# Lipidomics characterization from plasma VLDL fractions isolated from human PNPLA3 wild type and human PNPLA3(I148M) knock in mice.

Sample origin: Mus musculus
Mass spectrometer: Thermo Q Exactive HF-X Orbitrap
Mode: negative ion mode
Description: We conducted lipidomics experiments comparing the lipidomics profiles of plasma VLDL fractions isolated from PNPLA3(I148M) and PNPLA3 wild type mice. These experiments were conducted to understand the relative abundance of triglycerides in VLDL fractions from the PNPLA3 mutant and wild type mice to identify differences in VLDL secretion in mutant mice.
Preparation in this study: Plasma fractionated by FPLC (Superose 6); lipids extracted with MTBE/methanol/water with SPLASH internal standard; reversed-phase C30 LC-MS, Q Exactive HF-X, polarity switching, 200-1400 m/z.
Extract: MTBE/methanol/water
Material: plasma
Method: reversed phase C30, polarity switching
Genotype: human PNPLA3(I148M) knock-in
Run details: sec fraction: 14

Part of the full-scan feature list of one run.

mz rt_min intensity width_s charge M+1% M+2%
334.898 25.35 8.8e4 11 - - -
229.131 25.35 8.2e4 8 - - -
262.117 25.35 7.0e4 6 - - -
316.126 25.35 7.0e4 5 - - -
227.115 25.35 6.1e4 12 - - -
347.169 25.36 1.9e5 5 - - -
400.910 25.36 1.8e5 5 - - -
357.153 25.36 1.8e5 28 - - -
367.907 25.36 1.6e5 9 - - -
295.016 25.36 1.6e5 6 - - -
373.185 25.36 1.5e5 6 - - -
385.185 25.36 1.3e5 7 - - -
317.966 25.36 1.3e5 12 - - -
468.897 25.36 1.3e5 4 - - -
439.156 25.36 1.3e5 7 - - -
363.004 25.36 1.1e5 6 - - -
383.169 25.36 1.1e5 5 - - -
507.877 25.36 1.1e5 13 - - -
273.121 25.36 1.1e5 9 - - -
582.881 25.36 1.1e5 5 - - -
416.190 25.36 1.0e5 4 - - -
536.885 25.36 1.0e5 4 - - -
276.131 25.36 1.0e5 7 - - -
321.132 25.36 9.6e4 5 - - -
402.885 25.36 9.5e4 5 - - -
327.179 25.36 9.4e4 4 - - -
650.869 25.36 8.8e4 4 - - -
288.131 25.36 8.4e4 7 - - -
413.141 25.36 8.2e4 10 - - -
441.222 25.36 8.1e4 4 - - -
484.178 25.36 7.9e4 6 - - -
498.979 25.36 6.5e4 5 - - -
297.169 25.36 5.8e4 5 - - -
430.929 25.38 2.0e5 6 - - -
446.906 25.38 2.0e5 7 - - -
341.158 25.38 1.8e5 10 - - -
457.217 25.38 1.7e5 6 - - -
498.917 25.38 1.7e5 4 - - -
429.172 25.38 1.6e5 11 - - -
325.164 25.38 1.5e5 5 - - -
514.894 25.38 1.5e5 6 - - -
229.916 25.38 1.3e5 10 - - -
369.153 25.38 1.3e5 7 - - -
301.164 25.38 1.2e5 6 - - -
386.180 25.38 1.2e5 6 - - -
425.141 25.38 1.2e5 15 - - -
441.172 25.38 1.1e5 9 - - -
213.049 25.38 9.9e4 4 - - -
368.169 25.38 9.9e4 5 - - -
370.185 25.38 9.8e4 5 - - -
401.179 25.38 9.5e4 8 - - -
208.073 25.38 9.2e4 19 - - -
471.232 25.38 9.2e4 4 - - -
227.900 25.38 8.9e4 6 - - -
455.202 25.38 8.8e4 4 - - -
301.153 25.38 8.8e4 6 - - -
566.904 25.38 8.7e4 8 - - -
323.148 25.38 8.5e4 5 - - -
311.148 25.38 7.9e4 6 - - -
475.809 25.38 7.3e4 8 - - -
236.114 25.38 6.8e4 4 - - -
327.143 25.39 2.0e5 6 - - -
296.135 25.39 1.6e5 6 - - -
373.148 25.39 1.4e5 6 - - -
387.164 25.39 1.4e5 8 - - -
259.105 25.39 1.3e5 10 - - -
361.185 25.39 1.2e5 6 - - -
427.206 25.39 1.2e5 5 - - -
441.136 25.39 1.1e5 9 - - -
260.916 25.39 1.1e5 7 - - -
339.179 25.39 1.1e5 6 - - -
443.202 25.39 1.0e5 10 - - -
439.207 25.39 1.0e5 5 - - -
414.175 25.39 9.9e4 5 - - -
398.180 25.39 9.7e4 5 - - -
327.093 25.39 9.4e4 18 - - -
328.904 25.39 7.9e4 4 - - -
413.191 25.39 7.7e4 4 - - -
304.915 25.39 7.2e4 4 - - -
473.212 25.39 6.7e4 6 - - -
344.091 25.39 5.0e4 8 - - -
200.919 25.41 1.2e5 16 - - -
384.164 25.41 9.1e4 6 - - -
487.228 25.41 8.4e4 5 - - -
288.937 25.42 2.0e5 22 - - -
276.974 25.42 1.3e5 4 - - -
273.085 25.42 1.3e5 8 - - -
245.089 25.42 7.3e4 14 - - -
272.959 25.44 1.4e5 10 - - -
288.140 25.44 6.7e4 15 - - -
249.118 25.44 6.3e4 24 - - -
275.907 25.44 4.4e4 5 - - -
301.889 25.45 1.0e5 10 - - -
303.887 25.46 1.0e5 8 - - -
248.945 25.48 2.0e5 18 - - -
246.960 25.48 5.2e4 6 - - -
259.936 25.49 1.2e5 10 - - -
212.911 25.51 1.7e5 13 - - -
222.878 25.52 7.1e4 25 - - -
287.069 25.52 6.1e4 7 - - -
247.983 25.54 1.8e5 6 - - -
656.715 25.54 8.1e4 9 - - -
420.842 25.54 5.9e4 6 - - -
511.793 25.55 1.9e5 7 - - -
241.946 25.55 1.7e5 6 - - -
366.906 25.55 1.1e5 5 - - -
237.930 25.58 1.6e5 9 - - -
209.927 25.58 1.6e5 8 - - -
210.884 25.58 1.0e5 13 - - -
465.787 25.58 9.2e4 4 - - -
239.903 25.58 8.5e4 10 - - -
391.872 25.58 7.6e4 13 - - -
555.838 25.58 7.0e4 6 - - -
275.880 25.58 6.0e4 19 - - -
231.925 25.58 4.6e4 5 - - -
414.890 25.60 5.0e4 5 - - -
233.126 25.61 1.3e5 27 - - -
280.090 25.61 4.0e4 7 - - -
203.060 25.67 1.1e5 27 - - -
237.076 25.67 3.9e4 10 - - -
301.164 25.69 5.1e4 18 - - -
231.925 25.69 3.7e4 11 - - -
226.918 25.70 6.4e4 24 - - -
612.836 25.70 3.8e4 21 - - -
230.041 25.70 3.6e4 7 - - -
229.920 25.72 1.9e5 4 - - -
229.937 25.72 1.5e5 8 - - -
273.034 25.72 1.4e5 8 - - -
365.884 25.72 1.4e5 9 - - -
219.863 25.72 1.3e5 4 - - -
285.909 25.72 1.1e5 5 - - -
295.882 25.72 9.0e4 5 - - -
223.902 25.72 8.8e4 4 - - -
361.890 25.72 5.2e4 9 - - -
265.851 25.72 3.8e4 7 - - -
230.956 25.76 1.2e5 109 - - -
544.848 25.76 4.4e4 30 - - -
372.902 25.78 1.9e5 26 - - -
243.060 25.78 3.6e4 82 - - -
303.914 25.79 1.9e5 4 - - -
434.872 25.79 8.1e4 18 - - -
476.860 25.79 4.3e4 8 - - -
570.847 25.81 7.8e4 20 - - -
305.918 25.81 4.1e4 19 - - -
440.889 25.86 1.2e5 35 - - -
502.860 25.86 9.1e4 18 - - -
508.876 25.86 8.4e4 15 - - -
482.877 25.86 3.8e4 15 - - -
414.890 25.87 3.5e4 9 - - -
638.835 25.89 4.7e4 19 - - -
250.159 25.90 3.7e4 29 - - -
230.041 25.90 3.6e4 39 - - -
227.894 25.92 1.9e5 6 - - -
390.871 25.92 1.6e5 6 - - -
239.950 25.92 1.5e5 10 - - -
207.837 25.92 1.5e5 6 - - -
273.034 25.92 1.5e5 9 - - -
348.859 25.92 1.4e5 4 - - -
205.839 25.92 1.4e5 8 - - -
293.885 25.92 1.2e5 13 - - -
299.919 25.92 1.0e5 9 - - -
224.803 25.92 8.7e4 19 - - -
361.890 25.92 4.2e4 7 - - -
249.118 25.92 3.7e4 48 - - -
300.082 25.96 5.0e4 11 - - -
248.938 25.99 1.1e5 30 - - -
576.864 26.07 4.4e4 55 - - -
248.993 26.11 1.4e5 35 - - -
325.956 26.11 3.6e4 16 - - -
224.807 26.13 4.5e4 8 - - -
248.906 26.16 1.3e5 11 - - -
275.880 26.16 4.4e4 9 - - -
229.050 26.17 6.3e4 13 - - -
229.937 26.17 3.7e4 10 - - -
251.040 26.20 3.7e4 9 - - -
244.114 26.20 3.6e4 36 - - -
248.898 26.22 1.9e5 13 - - -
393.943 26.22 4.2e4 68 - - -
215.128 26.22 4.1e4 32 - - -
249.964 26.23 5.3e4 70 - - -
745.611 26.39 4.5e4 48 - - -
384.936 26.39 4.1e4 17 - - -
201.099 26.48 3.9e4 9 - - -
222.878 26.53 2.0e5 5 - - -
229.937 26.53 2.0e5 6 - - -
299.919 26.53 1.9e5 5 - - -
246.853 26.53 1.7e5 6 - - -
209.927 26.53 1.7e5 7 - - -
250.847 26.53 1.6e5 7 - - -
250.981 26.53 1.4e5 6 - - -
285.909 26.53 1.1e5 4 - - -
256.881 26.53 8.6e4 6 - - -
326.866 26.53 8.5e4 6 - - -
239.903 26.53 8.3e4 5 - - -
260.916 26.53 5.7e4 6 - - -
248.949 26.57 8.6e4 5 - - -
224.806 26.59 7.1e4 12 - - -
249.006 26.62 1.1e5 9 - - -
248.830 26.62 3.9e4 15 - - -
348.859 26.66 2.0e5 3 - - -
248.850 26.66 1.5e5 4 - - -
303.914 26.66 1.4e5 4 - - -
246.853 26.66 1.2e5 5 - - -
248.997 26.66 8.5e4 7 - - -
258.878 26.66 6.8e4 4 - - -
272.899 26.66 6.1e4 70 - - -
334.898 26.66 4.3e4 34 - - -
299.919 26.66 3.5e4 9 - - -
248.941 26.68 1.1e5 5 - - -
200.919 26.72 1.8e5 74 1 23 -
248.945 26.74 8.7e4 5 - - -
384.936 26.75 5.3e4 23 - - -
349.874 26.75 3.7e4 23 - - -
248.993 26.77 1.3e5 5 - - -
249.006 26.78 9.9e4 8 - - -
266.910 26.80 6.1e4 23 - - -
357.905 26.80 4.6e4 35 - - -
258.878 26.80 3.8e4 8 - - -
514.894 26.83 4.7e4 24 - - -
202.918 26.84 1.4e5 84 - - -
303.914 26.84 3.9e4 15 - - -
212.979 26.86 4.5e4 48 - - -
249.002 26.87 8.9e4 10 - - -
248.828 26.89 4.0e4 16 - - -
371.119 26.93 3.6e4 13 - - -
248.943 26.95 1.1e5 9 - - -
248.997 26.98 7.4e4 15 - - -
239.067 26.98 4.1e4 17 - - -
249.007 27.06 8.7e4 5 - - -
248.949 27.07 8.1e4 11 - - -
249.003 27.13 1.1e5 4 - - -
253.083 27.13 4.3e4 58 - - -
273.034 27.15 3.8e4 14 - - -
245.989 27.16 3.7e4 7 - - -
248.945 27.18 1.1e5 15 - - -
246.853 27.18 3.9e4 12 - - -
225.796 27.22 4.5e4 52 - - -
239.067 27.24 3.6e4 6 - - -
248.993 27.25 1.7e5 32 - - -
250.159 27.29 3.7e4 16 - - -
393.943 27.29 3.5e4 18 - - -
343.995 27.30 4.0e4 12 - - -
248.997 27.32 1.0e5 11 - - -
248.850 27.32 4.4e4 6 - - -
243.060 27.32 4.0e4 18 - - -
249.214 27.33 4.3e4 10 - - -
331.973 27.35 4.2e4 44 - - -
380.931 27.35 4.2e4 33 - - -
226.801 27.36 3.6e4 40 - - -
362.942 27.38 4.1e4 4 - - -
249.117 27.39 3.6e4 19 - - -
212.988 27.39 3.6e4 5 - - -
250.981 27.41 3.6e4 17 - - -
371.119 27.42 3.6e4 16 - - -
301.527 27.47 3.7e4 46 - - -
230.041 27.50 3.9e4 20 - - -
224.804 27.51 1.1e5 5 - - -
346.997 27.51 5.1e4 30 - - -
224.895 27.54 4.7e4 9 - - -
239.903 27.56 4.6e4 34 - - -
372.902 27.57 4.6e4 6 - - -
514.894 27.57 4.2e4 8 - - -
247.105 27.60 6.4e4 74 - - -
357.905 27.65 5.1e4 36 - - -
248.937 27.68 6.2e4 11 - - -
331.973 27.69 5.7e4 25 - - -
243.060 27.78 4.6e4 28 - - -
224.807 27.80 7.6e4 12 - - -
249.214 27.80 4.1e4 10 - - -
371.119 27.83 3.9e4 8 - - -
236.929 27.88 8.7e4 59 - - -
343.995 27.88 3.8e4 11 - - -
248.830 27.92 5.6e4 32 - - -
249.118 27.94 5.3e4 39 - - -
249.964 27.94 5.3e4 16 - - -
372.902 27.94 4.2e4 9 - - -
248.949 27.97 1.2e5 26 - - -
212.979 27.98 4.8e4 30 - - -
356.888 27.98 4.5e4 4 - - -
346.997 28.01 4.3e4 22 - - -
394.891 28.01 3.8e4 10 - - -
426.886 28.06 4.3e4 25 - - -
248.826 28.07 4.4e4 6 - - -
312.920 28.09 4.9e4 38 - - -
303.914 28.12 4.8e4 5 - - -
248.940 28.13 1.8e5 29 - - -
225.897 28.13 4.2e4 5 - - -
335.892 28.16 4.8e4 11 - - -
229.998 28.16 4.3e4 25 - - -
249.006 28.18 1.7e5 56 - - -
514.893 28.21 5.4e4 30 - - -
243.060 28.21 4.2e4 20 - - -
249.119 28.21 3.9e4 7 - - -
253.083 28.21 3.7e4 22 - - -
212.979 28.22 4.4e4 10 - - -
440.889 28.24 4.9e4 4 - - -
331.973 28.24 4.4e4 6 - - -
226.801 28.27 4.5e4 20 - - -
224.895 28.27 4.3e4 21 - - -
348.883 28.27 4.1e4 6 - - -
349.873 28.30 5.7e4 27 - - -
201.099 28.30 3.9e4 8 - - -
248.945 28.32 1.7e5 40 - - -
249.964 28.32 4.9e4 8 - - -
301.524 28.32 4.3e4 10 - - -
230.041 28.32 4.0e4 41 - - -
390.822 28.32 3.7e4 31 - - -
248.997 28.33 1.4e5 21 - - -
249.118 28.35 5.7e4 30 - - -
504.900 28.36 4.8e4 9 - - -
262.990 28.36 4.6e4 18 - - -
335.891 28.38 4.1e4 9 - - -
249.964 28.39 3.7e4 7 - - -
331.973 28.41 5.3e4 9 - - -
249.214 28.41 4.1e4 5 - - -
212.979 28.42 4.2e4 23 - - -
250.159 28.44 5.3e4 41 - - -
247.796 28.45 5.5e4 29 - - -
348.883 28.45 4.4e4 6 - - -
514.893 28.51 4.6e4 13 - - -
249.964 28.55 3.9e4 9 - - -
346.997 28.58 6.0e4 40 - - -
229.998 28.62 4.6e4 11 - - -
362.942 28.62 3.6e4 6 - - -
294.954 28.70 3.6e4 4 - - -
249.964 28.71 3.9e4 5 - - -
239.903 28.73 5.4e4 14 - - -
394.891 28.73 5.1e4 9 - - -
225.897 28.77 7.8e4 9 - - -
303.914 28.77 5.3e4 10 - - -
232.932 28.83 3.7e4 6 - - -
